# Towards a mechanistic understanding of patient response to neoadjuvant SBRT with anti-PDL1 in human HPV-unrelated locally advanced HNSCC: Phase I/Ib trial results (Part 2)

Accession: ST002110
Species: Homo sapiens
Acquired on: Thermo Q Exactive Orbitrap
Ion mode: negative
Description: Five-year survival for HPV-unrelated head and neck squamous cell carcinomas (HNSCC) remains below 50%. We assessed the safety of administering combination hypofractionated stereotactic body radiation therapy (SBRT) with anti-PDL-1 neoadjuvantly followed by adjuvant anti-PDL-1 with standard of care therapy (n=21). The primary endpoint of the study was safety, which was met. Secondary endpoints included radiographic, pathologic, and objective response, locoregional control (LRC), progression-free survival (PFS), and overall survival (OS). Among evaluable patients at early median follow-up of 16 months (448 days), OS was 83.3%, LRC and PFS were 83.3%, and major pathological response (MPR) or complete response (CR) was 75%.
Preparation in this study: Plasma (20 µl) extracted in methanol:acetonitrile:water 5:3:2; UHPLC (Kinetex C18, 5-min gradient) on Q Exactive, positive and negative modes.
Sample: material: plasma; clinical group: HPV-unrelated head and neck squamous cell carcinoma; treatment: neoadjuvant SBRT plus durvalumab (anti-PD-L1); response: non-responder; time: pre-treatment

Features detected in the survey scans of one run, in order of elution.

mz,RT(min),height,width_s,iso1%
229.084,3.54,4.6e4,33,-
201.041,3.54,4.6e4,47,-
266.079,3.54,4.4e4,32,-
226.073,3.54,4.3e4,43,-
146.018,3.54,4.2e4,43,-
251.068,3.54,4.2e4,40,-
222.078,3.54,4.0e4,36,-
145.998,3.54,3.9e4,34,-
279.111,3.54,3.8e4,7,-
278.116,3.54,3.5e4,21,-
151.061,3.54,3.4e4,6,-
193.051,3.54,2.9e4,25,-
842.591,3.54,2.9e4,3,-
291.111,3.54,2.9e4,11,-
176.093,3.54,2.9e4,3,-
236.057,3.54,2.7e4,15,-
255.100,3.54,2.7e4,3,-
211.049,3.54,2.6e4,32,-
215.104,3.54,2.4e4,2,-
214.109,3.54,2.2e4,6,-
158.035,3.55,1.8e5,47,-
183.030,3.55,1.4e5,43,-
134.058,3.55,1.2e5,37,-
212.057,3.55,1.2e5,32,-
181.051,3.55,1.2e5,33,-
236.068,3.55,1.1e5,39,-
235.073,3.55,8.1e4,39,-
189.041,3.55,7.9e4,47,-
192.031,3.55,7.2e4,43,-
260.069,3.55,4.0e4,16,-
243.063,3.55,4.0e4,43,-
176.045,3.55,3.8e4,39,-
108.032,3.55,1.8e4,4,-
185.057,3.56,1.5e5,43,-
194.046,3.56,1.3e5,45,-
148.033,3.56,1.1e5,43,-
161.082,3.56,1.1e5,39,-
183.054,3.56,1.0e5,42,-
160.014,3.56,8.3e4,48,-
238.084,3.56,7.8e4,39,-
215.068,3.56,7.8e4,43,-
135.066,3.56,7.8e4,47,-
210.053,3.56,6.8e4,40,-
216.052,3.56,6.4e4,23,-
177.077,3.56,6.3e4,51,-
209.021,3.56,4.6e4,32,-
185.021,3.56,4.4e4,43,-
212.045,3.56,4.3e4,23,-
254.079,3.56,4.1e4,26,-
228.052,3.56,3.9e4,34,-
192.052,3.56,3.2e4,2,-
251.080,3.56,2.7e4,5,-
268.095,3.56,2.3e4,5,-
208.050,3.56,4.6e4,32,-
220.037,3.56,4.4e4,40,-
226.048,3.56,4.3e4,39,-
178.061,3.56,3.9e4,48,-
218.068,3.56,3.1e4,43,-
134.018,3.56,2.6e4,10,-
122.022,3.58,2.1e4,2,-
214.073,3.60,8.3e4,44,-
509.361,3.60,7.2e4,9,-
134.054,3.60,5.2e4,39,-
195.067,3.60,4.2e4,35,-
275.080,3.60,3.4e4,45,-
148.070,3.60,3.0e4,24,-
228.100,3.60,2.4e4,3,-
127.016,3.60,2.4e4,3,-
203.068,3.60,2.1e4,2,-
305.197,3.62,2.4e4,6,-
150.066,3.63,9.4e4,40,-
170.035,3.63,5.2e4,40,-
240.100,3.63,4.3e4,33,-
180.018,3.63,2.5e4,6,-
186.030,3.63,2.2e4,3,-
131.011,3.64,1.2e5,47,-
170.022,3.64,4.6e4,32,-
117.008,3.64,3.7e4,36,-
99.990,3.64,3.4e4,16,-
161.033,3.64,3.3e4,48,-
174.049,3.64,3.2e4,4,-
157.027,3.64,2.5e4,4,-
162.053,3.64,2.4e4,7,-
120.032,3.64,2.2e4,9,-
189.060,3.64,2.0e4,4,-
125.054,3.64,2.0e4,2,-
158.010,3.64,1.5e5,43,-
210.078,3.64,1.2e5,10,-
146.054,3.64,1.1e5,48,-
172.038,3.64,6.1e4,43,-
198.053,3.64,3.9e4,41,-
181.039,3.64,3.8e4,9,-
197.021,3.64,3.5e4,40,-
157.027,3.64,3.3e4,5,-
197.082,3.64,3.1e4,46,-
253.084,3.64,3.1e4,10,-
226.036,3.64,3.0e4,5,-
185.009,3.64,3.0e4,10,-
187.081,3.64,2.9e4,43,-
129.045,3.64,2.8e4,43,-
276.100,3.64,2.7e4,12,-
174.017,3.64,2.6e4,12,-
214.109,3.64,2.4e4,2,-
191.093,3.64,2.2e4,6,-
132.030,3.65,1.7e5,43,-
154.027,3.65,1.5e5,43,-
185.046,3.65,1.5e5,43,-
169.014,3.65,1.3e5,39,-
119.047,3.65,1.1e5,43,-
193.026,3.65,1.0e5,39,-
169.026,3.65,9.4e4,40,-
145.038,3.65,8.9e4,43,-
210.041,3.65,8.6e4,42,-
165.020,3.65,7.9e4,39,-
181.026,3.65,7.6e4,45,-
176.057,3.65,7.0e4,43,-
154.040,3.65,7.0e4,35,-
237.053,3.65,7.0e4,38,-
208.037,3.65,6.6e4,29,-
158.022,3.65,6.6e4,45,-
172.051,3.65,6.2e4,35,-
174.030,3.65,5.8e4,47,-
224.057,3.65,5.7e4,9,-
135.038,3.65,5.4e4,43,-
226.084,3.65,5.4e4,24,-
219.042,3.65,5.2e4,39,-
194.034,3.65,4.6e4,34,-
140.012,3.65,4.6e4,33,-
179.023,3.65,4.3e4,3,-
153.019,3.65,4.0e4,43,-
263.080,3.65,3.7e4,9,-
195.030,3.65,3.6e4,10,-
126.008,3.65,3.2e4,42,-
198.061,3.65,3.2e4,44,-
249.053,3.65,3.0e4,46,-
92.013,3.65,3.0e4,43,-
174.053,3.65,2.8e4,9,-
182.034,3.65,2.5e4,5,-
194.021,3.65,2.4e4,4,-
231.042,3.65,2.4e4,6,-
289.096,3.65,2.2e4,5,-
170.058,3.65,2.2e4,2,-
238.073,3.65,2.0e4,2,-
106.027,3.65,3.9e4,6,-
131.024,3.65,2.3e4,4,-
96.031,3.68,2.5e4,3,-
84.021,3.68,1.5e4,4,-
119.060,3.69,3.6e4,52,-
127.016,3.69,2.8e4,2,-
173.070,3.69,2.5e4,5,-
213.041,3.69,2.0e4,3,-
105.008,3.70,4.9e4,4,-
214.060,3.70,1.7e4,3,-
104.000,3.70,1.5e4,4,-
110.035,3.70,1.8e5,48,-
82.040,3.70,1.7e5,48,-
98.023,3.70,1.7e5,4,-
68.013,3.70,1.7e5,48,-
109.003,3.70,1.7e5,43,-
133.998,3.70,1.5e5,44,-
111.019,3.70,1.3e5,47,-
148.014,3.70,1.2e5,48,-
151.025,3.70,1.2e5,48,-
93.019,3.70,1.1e5,27,-
149.009,3.70,1.0e5,4,-
135.019,3.70,1.0e5,48,-
121.039,3.70,9.6e4,46,-
117.027,3.70,7.7e4,43,-
121.003,3.70,7.5e4,43,-
137.034,3.70,7.3e4,43,-
109.998,3.70,6.7e4,5,-
162.066,3.70,6.2e4,39,-
100.014,3.70,5.3e4,4,-
133.059,3.70,5.2e4,39,-
105.019,3.70,5.2e4,42,-
222.041,3.70,4.8e4,3,-
85.003,3.70,4.5e4,13,-
124.998,3.70,3.3e4,17,-
109.014,3.70,3.2e4,14,-
187.045,3.70,3.1e4,43,-
137.009,3.70,2.8e4,3,-
188.045,3.70,2.6e4,14,-
109.027,3.70,2.5e4,3,-
139.014,3.70,2.4e4,3,-
255.100,3.70,2.2e4,5,-
192.052,3.70,2.1e4,7,-
214.092,3.70,2.1e4,5,-
203.068,3.70,2.1e4,3,-
162.077,3.71,4.9e4,25,-
80.024,3.71,7.6e4,43,-
265.095,3.71,2.0e4,3,-
214.109,3.71,1.8e4,2,-
567.535,3.72,1.8e5,2,47
379.252,3.72,1.7e5,2,23
329.270,3.72,1.1e5,2,-
613.559,3.72,8.9e4,2,50
319.241,3.72,6.3e4,2,-
445.371,3.72,5.4e4,2,-
510.363,3.72,2.8e4,2,-
193.072,3.72,2.6e4,4,-
215.104,3.72,2.4e4,9,-
511.358,3.72,2.0e4,2,-
88.003,3.76,1.5e5,3,-
868.607,3.76,1.5e5,2,43
554.302,3.76,1.1e5,2,-
351.203,3.76,1.0e5,2,-
309.280,3.76,9.7e4,3,-
116.034,3.76,7.2e4,2,-
722.514,3.76,6.6e4,2,-
365.218,3.76,6.6e4,2,-
552.331,3.76,6.5e4,2,-
646.334,3.76,5.3e4,2,-
305.197,3.76,5.1e4,2,-
452.278,3.76,4.5e4,3,-
792.531,3.76,4.2e4,7,-
750.545,3.76,4.1e4,2,-
504.308,3.76,3.7e4,2,-
748.528,3.76,3.3e4,4,-
766.539,3.76,3.2e4,3,-
159.938,3.77,1.5e5,2,-
234.975,3.77,1.5e5,2,-
804.575,3.77,1.4e5,3,45
144.922,3.77,1.4e5,2,-
142.974,3.77,1.3e5,2,-
102.955,3.77,1.3e5,2,-
830.592,3.77,1.2e5,2,51
826.561,3.77,1.1e5,2,50
747.566,3.77,9.5e4,3,56
182.031,3.77,9.3e4,2,-
160.910,3.77,9.2e4,2,-
137.034,3.77,9.1e4,2,-
115.002,3.77,8.6e4,2,-
285.083,3.77,8.5e4,3,-
187.061,3.77,7.8e4,2,-
134.046,3.77,7.7e4,2,-
828.576,3.77,7.6e4,2,50
211.921,3.77,7.4e4,5,-
156.943,3.77,6.8e4,2,-
866.591,3.77,6.5e4,2,42
137.082,3.77,6.4e4,2,-
602.346,3.77,6.4e4,2,-
870.621,3.77,6.1e4,2,43
236.971,3.77,6.1e4,2,-
864.576,3.77,6.1e4,2,62
789.613,3.77,6.1e4,2,-
203.092,3.77,5.8e4,3,-
140.045,3.77,5.8e4,2,-
869.675,3.77,5.6e4,2,52
871.690,3.77,5.6e4,2,-
84.008,3.77,5.5e4,2,-
288.778,3.77,5.5e4,2,-
759.566,3.77,5.4e4,3,44
256.236,3.77,5.1e4,14,-
854.591,3.77,4.9e4,2,51
885.549,3.77,4.7e4,2,-
843.658,3.77,4.6e4,2,-
122.071,3.77,4.3e4,3,-
215.032,3.77,4.3e4,1,-
275.054,3.77,4.0e4,3,-
145.061,3.77,4.0e4,4,-
281.248,3.77,3.9e4,7,-
554.346,3.77,3.9e4,4,-
582.378,3.77,3.8e4,2,-
92.927,3.77,3.8e4,2,-
137.023,3.77,3.7e4,2,-
742.540,3.77,3.7e4,3,-
179.056,3.77,3.7e4,2,-
817.643,3.77,3.5e4,2,-
199.097,3.77,3.4e4,3,-
102.018,3.77,3.3e4,3,-
476.278,3.77,3.2e4,2,-
215.092,3.77,3.1e4,3,-
88.039,3.77,3.0e4,5,-
857.674,3.77,2.9e4,2,-
478.293,3.77,2.9e4,2,-
170.071,3.77,2.9e4,3,-
775.598,3.77,2.8e4,2,-
231.123,3.77,2.7e4,7,-
341.999,3.77,2.7e4,3,-
500.278,3.77,2.6e4,2,-
733.551,3.77,2.6e4,2,-
217.108,3.77,2.6e4,4,-
790.562,3.77,2.4e4,2,-
229.108,3.77,2.3e4,3,-
787.598,3.77,2.3e4,2,-
114.055,3.77,2.3e4,4,-
151.039,3.77,2.2e4,3,-
231.087,3.77,2.2e4,4,-
203.030,3.77,2.0e4,5,-
277.051,3.77,2.0e4,3,-
153.066,3.77,2.0e4,3,-
845.670,3.77,2.0e4,2,-
538.315,3.77,1.9e4,2,-
138.066,3.78,1.9e5,2,-
200.093,3.78,1.8e5,2,-
72.992,3.78,1.8e5,2,-
213.089,3.78,1.7e5,2,-
172.062,3.78,1.7e5,2,-
217.002,3.78,1.6e5,2,-
215.104,3.78,1.5e5,2,-
162.077,3.78,1.5e5,2,-
175.062,3.78,1.4e5,2,-
198.078,3.78,1.4e5,2,-
177.077,3.78,1.4e5,2,-
174.077,3.78,1.3e5,2,-
225.089,3.78,1.3e5,2,-
96.055,3.78,1.3e5,2,-
100.003,3.78,1.2e5,2,-
160.934,3.78,1.2e5,2,-
201.025,3.78,1.2e5,2,-
215.009,3.78,1.2e5,7,-
162.066,3.78,1.1e5,2,-
188.093,3.78,1.1e5,2,-
189.077,3.78,1.1e5,2,-
149.082,3.78,1.1e5,2,-
165.077,3.78,1.1e5,2,-
201.088,3.78,1.1e5,2,-
185.082,3.78,1.1e5,2,-
227.105,3.78,1.0e5,2,-
81.044,3.78,1.0e5,2,-
133.039,3.78,1.0e5,2,-
235.973,3.78,9.9e4,2,-
165.018,3.78,9.5e4,3,-
202.073,3.78,9.5e4,2,-
212.093,3.78,9.1e4,3,-
237.089,3.78,8.6e4,2,-
210.930,3.78,8.5e4,2,-
239.105,3.78,8.5e4,3,-
160.062,3.78,8.4e4,2,-
190.073,3.78,8.0e4,2,-
119.060,3.78,7.9e4,3,-
202.987,3.78,7.4e4,2,-
201.112,3.78,7.3e4,3,-
216.089,3.78,7.3e4,2,-
131.070,3.78,7.1e4,3,-
149.046,3.78,7.0e4,2,-
80.024,3.78,6.8e4,2,-
192.911,3.78,6.8e4,1,-
204.088,3.78,6.6e4,2,-
94.040,3.78,6.4e4,2,-
191.093,3.78,6.3e4,2,-
135.055,3.78,6.2e4,2,-
99.924,3.78,5.9e4,3,-
151.061,3.78,5.7e4,2,-
161.045,3.78,5.6e4,2,-
214.073,3.78,5.5e4,2,-
199.073,3.78,5.4e4,2,-
230.104,3.78,5.3e4,2,-
176.093,3.78,5.2e4,2,-
67.029,3.78,5.2e4,2,-
201.077,3.78,5.1e4,2,-
178.061,3.78,4.9e4,2,-
160.051,3.78,4.9e4,2,-
142.040,3.78,4.8e4,2,-
205.072,3.78,4.7e4,2,-
135.970,3.78,4.7e4,2,-
187.073,3.78,4.6e4,2,-
243.100,3.78,4.5e4,2,-
180.077,3.78,4.4e4,4,-
248.973,3.78,4.4e4,2,-
164.082,3.78,4.4e4,3,-
224.094,3.78,4.3e4,2,-
174.066,3.78,4.1e4,3,-
228.088,3.78,4.0e4,3,-
176.082,3.78,3.9e4,2,-
166.061,3.78,3.4e4,4,-
137.071,3.78,3.2e4,2,-
219.087,3.78,3.1e4,3,-
232.924,3.78,3.0e4,3,-
192.077,3.78,2.9e4,2,-
221.081,3.78,2.1e4,4,-
298.807,3.78,1.2e5,4,-
241.144,3.78,1.1e5,2,-
174.953,3.78,1.1e5,3,-
135.893,3.78,1.0e5,3,-
200.892,3.78,9.7e4,1,-
158.071,3.78,7.9e4,2,-
156.056,3.78,7.9e4,2,-
145.086,3.78,5.1e4,3,-
253.809,3.78,4.9e4,4,-
215.128,3.78,4.7e4,3,-
93.044,3.78,4.6e4,2,-
315.181,3.78,4.5e4,2,-
189.112,3.78,2.8e4,4,-
227.128,3.78,2.6e4,2,-
225.185,3.78,2.5e4,3,-
257.139,3.78,2.3e4,2,-
231.937,3.78,2.1e4,4,-
136.990,3.78,1.9e4,6,-
290.903,3.78,1.8e4,7,-
176.948,3.79,1.6e5,5,-
243.160,3.79,1.3e5,2,-
73.028,3.79,1.2e5,23,-
171.102,3.79,1.1e5,4,-
173.117,3.79,1.1e5,4,-
240.160,3.79,6.5e4,2,-
229.144,3.79,6.0e4,2,-
185.117,3.79,5.0e4,3,-
257.176,3.79,3.9e4,2,-
199.133,3.79,3.5e4,3,-
